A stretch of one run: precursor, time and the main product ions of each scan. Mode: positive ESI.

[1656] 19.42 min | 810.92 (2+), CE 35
masses = [308.20,456.22,538.30,665.86,666.49,671.65,679.80,680.45,722.42,723.04,727.69,736.56,737.46,788.10,788.99,792.89,793.57,801.35,994.39,995.43,1065.48,1066.46,1164.53,1165.53,1221.54,1222.60]
heights = [3,2,2,10,6,2,31,28,9,8,4,100,7,18,3,4,7,2,4,3,8,4,19,11,8,5]

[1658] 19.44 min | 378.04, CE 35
masses = [309.97]
heights = [100]

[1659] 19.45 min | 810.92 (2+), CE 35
masses = [308.24,456.19,666.06,679.80,680.46,722.64,727.65,736.58,737.46,788.10,789.01,792.78,793.54,801.71,994.48,1065.46,1066.53,1164.53,1165.54,1166.54,1221.57,1222.52]
heights = [3,2,14,31,28,16,4,100,8,18,2,3,6,5,4,9,3,20,10,2,8,4]

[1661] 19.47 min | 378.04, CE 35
masses = [309.97]
heights = [100]

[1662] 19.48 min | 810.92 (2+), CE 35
masses = [308.27,439.24,456.21,538.34,555.31,666.11,680.04,680.95,722.63,723.42,727.60,736.38,737.01,788.10,788.99,793.16,794.02,801.65,994.40,995.41,1065.47,1066.53,1164.50,1165.57,1166.48,1221.54,1222.57,1358.58]
heights = [4,3,2,2,2,25,79,5,23,2,6,100,73,28,3,11,4,5,6,2,14,6,28,16,4,12,7,3]

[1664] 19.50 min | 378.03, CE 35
masses = [309.98]
heights = [100]

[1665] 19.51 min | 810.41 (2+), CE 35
masses = [308.26,439.31,456.21,538.31,666.08,671.33,680.09,680.98,722.64,723.52,727.36,728.23,736.38,737.01,787.95,788.55,793.20,793.95,801.66,994.44,995.44,1065.47,1066.48,1164.55,1165.57,1166.64,1221.56,1222.60]
heights = [4,2,4,2,20,2,83,6,24,3,3,7,100,74,19,11,12,4,5,6,3,12,7,28,16,3,11,6]

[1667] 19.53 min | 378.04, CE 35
masses = [309.96]
heights = [100]

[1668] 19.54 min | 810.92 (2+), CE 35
masses = [308.28,665.89,666.50,679.86,680.56,722.62,728.02,736.58,737.46,787.87,788.60,792.83,793.52,801.64,994.51,1065.47,1066.50,1164.50,1165.56,1221.57,1222.64]
heights = [3,9,6,33,22,14,4,100,6,10,9,3,8,4,4,7,3,19,10,7,5]

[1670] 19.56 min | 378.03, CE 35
masses = [309.97]
heights = [100]

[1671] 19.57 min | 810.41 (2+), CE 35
masses = [308.28,666.09,680.06,680.99,722.38,722.98,727.68,736.64,788.12,793.21,794.02,801.72,994.48,1065.50,1066.55,1164.52,1165.55,1221.56,1222.60]
heights = [2,12,50,4,8,6,4,100,16,7,3,3,4,8,4,16,8,7,5]

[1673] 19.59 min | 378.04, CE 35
masses = [309.98]
heights = [100]

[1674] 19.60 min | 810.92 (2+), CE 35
masses = [308.15,421.29,439.26,456.22,538.32,666.06,679.80,680.47,722.37,723.08,727.70,728.54,736.34,737.00,788.14,788.99,793.20,793.94,801.66,994.46,995.51,1065.52,1066.53,1164.52,1165.59,1166.66,1221.55,1222.59]
heights = [4,3,3,3,3,25,50,41,14,12,9,4,100,77,33,4,13,9,6,7,3,14,8,31,17,4,14,8]

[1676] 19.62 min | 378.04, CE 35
masses = [310.02]
heights = [100]

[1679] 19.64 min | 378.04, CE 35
masses = [309.97]
heights = [100]

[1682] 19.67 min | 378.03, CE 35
masses = [309.96]
heights = [100]

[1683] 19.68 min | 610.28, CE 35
masses = [174.11,195.07,196.05,224.11,236.22,337.25,365.29,366.29,368.14,369.16,397.25,398.26,434.22,436.20,437.19,448.24,449.22,577.29,578.28,592.24,593.30]
heights = [3,16,2,2,8,2,12,8,13,5,87,47,3,14,6,100,53,18,17,4,2]

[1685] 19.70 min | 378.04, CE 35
masses = [309.96]
heights = [100]

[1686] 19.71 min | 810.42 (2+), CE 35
masses = [308.18,665.85,666.52,680.05,680.94,722.39,723.06,727.70,736.59,737.44,788.15,793.21,794.04,801.56,994.45,1065.45,1066.52,1164.56,1165.52,1221.54,1222.58]
heights = [2,9,7,52,3,7,6,4,100,8,18,7,3,4,4,8,4,16,9,7,4]

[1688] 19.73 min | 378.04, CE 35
masses = [309.96]
heights = [100]

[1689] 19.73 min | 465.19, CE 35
masses = [319.17,320.20]
heights = [100,4]

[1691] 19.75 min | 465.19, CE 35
masses = [319.15,320.21]
heights = [100,4]

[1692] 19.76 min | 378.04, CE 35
masses = [309.98]
heights = [100]

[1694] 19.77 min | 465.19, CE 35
masses = [319.15,320.27]
heights = [100,3]

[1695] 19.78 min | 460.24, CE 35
masses = [135.15,245.10,255.08,261.02,272.87,280.88,296.98,308.59,309.20,406.62,414.23,441.67,442.72]
heights = [72,11,3,3,3,100,6,5,11,3,2,3,61]

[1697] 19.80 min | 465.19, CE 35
masses = [319.17,320.18]
heights = [100,3]

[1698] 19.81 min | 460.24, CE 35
masses = [135.07,245.02,260.99,273.04,280.31,281.02,296.82,309.05,406.61,442.06,442.77]
heights = [74,12,3,3,12,100,8,18,3,8,65]

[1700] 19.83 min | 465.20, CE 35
masses = [319.16,320.28]
heights = [100,4]

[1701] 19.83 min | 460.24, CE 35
masses = [135.06,245.09,261.05,273.11,280.81,296.93,309.13,406.79,442.11,442.80]
heights = [64,10,3,3,100,4,12,2,7,50]

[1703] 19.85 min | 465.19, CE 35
masses = [319.14,320.27]
heights = [100,4]

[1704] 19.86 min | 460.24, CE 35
masses = [135.17,245.04,254.83,261.01,272.86,280.85,296.79,309.02,406.82,442.23,442.85]
heights = [68,9,3,3,3,100,7,17,3,16,47]

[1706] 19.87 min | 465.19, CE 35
masses = [319.17,320.16]
heights = [100,3]

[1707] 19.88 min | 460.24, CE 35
masses = [135.10,244.99,260.91,272.96,280.87,296.16,296.91,308.96,406.77,442.06,442.86]
heights = [65,9,2,3,100,2,4,15,3,9,56]

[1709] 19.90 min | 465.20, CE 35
masses = [319.16,320.27]
heights = [100,4]

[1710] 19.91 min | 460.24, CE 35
masses = [135.17,245.02,260.98,272.95,280.86,296.81,308.96,406.77,442.01,442.75]
heights = [64,10,3,4,100,6,15,3,8,54]

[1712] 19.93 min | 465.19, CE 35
masses = [319.16,320.29]
heights = [100,4]

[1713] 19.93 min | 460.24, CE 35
masses = [135.07,146.91,244.93,261.11,273.02,280.84,296.29,296.91,308.94,442.17,442.83]
heights = [60,2,11,3,3,100,2,5,14,14,53]

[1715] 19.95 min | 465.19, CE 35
masses = [319.16,320.24]
heights = [100,4]

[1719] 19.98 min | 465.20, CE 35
masses = [319.17,320.18]
heights = [100,4]

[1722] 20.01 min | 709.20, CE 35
masses = [325.12,336.73,337.33,355.13,427.11,429.14,499.23,516.60,517.28,529.18,547.21,609.75,626.23,633.37,662.99,665.31,672.81,690.60,691.24]
heights = [7,2,4,100,2,2,19,6,7,4,5,3,2,2,3,2,2,7,19]

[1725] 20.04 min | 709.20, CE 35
masses = [279.19,297.25,307.17,319.01,337.23,355.17,409.19,427.16,428.27,465.12,499.17,517.06,529.14,535.10,610.44,661.16,663.09,664.35,665.35,690.27,691.24]
heights = [2,3,3,2,10,100,2,3,2,2,20,18,2,5,2,3,5,3,4,9,29]

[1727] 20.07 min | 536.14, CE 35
masses = [175.17,234.09,235.07,278.15,284.06,294.08,338.06,355.99,374.04,518.10]
heights = [3,9,3,4,2,18,100,58,8,6]

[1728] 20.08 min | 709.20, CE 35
masses = [325.27,337.18,355.14,499.19,516.58,517.26,529.25,534.86,547.30,563.56,593.35,610.45,649.15,663.05,664.06,665.20,680.98,690.52,691.24]
heights = [5,10,100,16,4,9,4,4,3,3,3,3,2,3,2,3,4,5,22]

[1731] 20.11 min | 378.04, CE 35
masses = [309.98]
heights = [100]

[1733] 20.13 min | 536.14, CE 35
masses = [175.08,193.09,234.05,235.16,278.17,284.12,294.09,338.04,356.03,374.01,518.12]
heights = [4,2,9,3,4,3,17,100,58,9,7]

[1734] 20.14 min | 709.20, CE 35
masses = [307.09,325.20,337.15,355.20,448.97,499.15,516.95,547.35,569.41,611.16,619.08,626.26,663.28,672.92,690.55,691.34]
heights = [3,11,10,100,2,22,19,5,3,2,3,2,5,2,11,23]

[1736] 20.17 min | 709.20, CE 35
masses = [307.16,325.29,337.23,343.31,355.17,499.16,515.91,516.97,521.30,529.26,535.16,547.21,554.13,611.21,626.51,638.40,662.40,663.25,690.17,691.18]
heights = [5,6,11,3,100,26,3,21,2,2,3,2,3,8,2,2,2,7,10,25]

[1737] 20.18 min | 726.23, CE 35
masses = [337.26,355.08,499.07,516.37,517.00,563.12,564.13,691.05,707.38,708.77]
heights = [4,21,9,2,20,5,2,5,3,100]

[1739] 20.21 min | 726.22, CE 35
masses = [337.08,355.05,499.16,516.95,563.30,639.44,690.89,707.48,708.80]
heights = [3,23,8,21,3,2,7,2,100]

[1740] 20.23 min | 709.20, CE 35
masses = [297.23,307.30,325.22,337.20,353.90,355.11,425.71,430.61,433.14,471.16,499.06,517.11,529.36,535.24,545.88,547.07,563.67,611.42,619.41,627.43,633.27,650.47,663.20,665.36,680.82,682.53,690.14,691.21]
heights = [6,4,3,14,7,100,3,7,3,4,48,29,3,13,7,8,5,6,4,3,4,3,15,8,3,3,14,29]

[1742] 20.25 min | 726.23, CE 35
masses = [354.51,355.12,499.10,516.16,517.02,562.29,563.27,639.42,690.98,707.19,708.76]
heights = [4,21,8,2,23,2,5,3,8,3,100]

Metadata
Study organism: Eucommia ulmoides
Mass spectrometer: LTQ-FT (Thermo Fisher Scientific)
Sample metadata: organism: Eucommia ulmoides; tissue: leaf; isolate: KDRI2022_SE33_EU0001
Data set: Eucommia ulmoides leaf metabolite analysis
Repository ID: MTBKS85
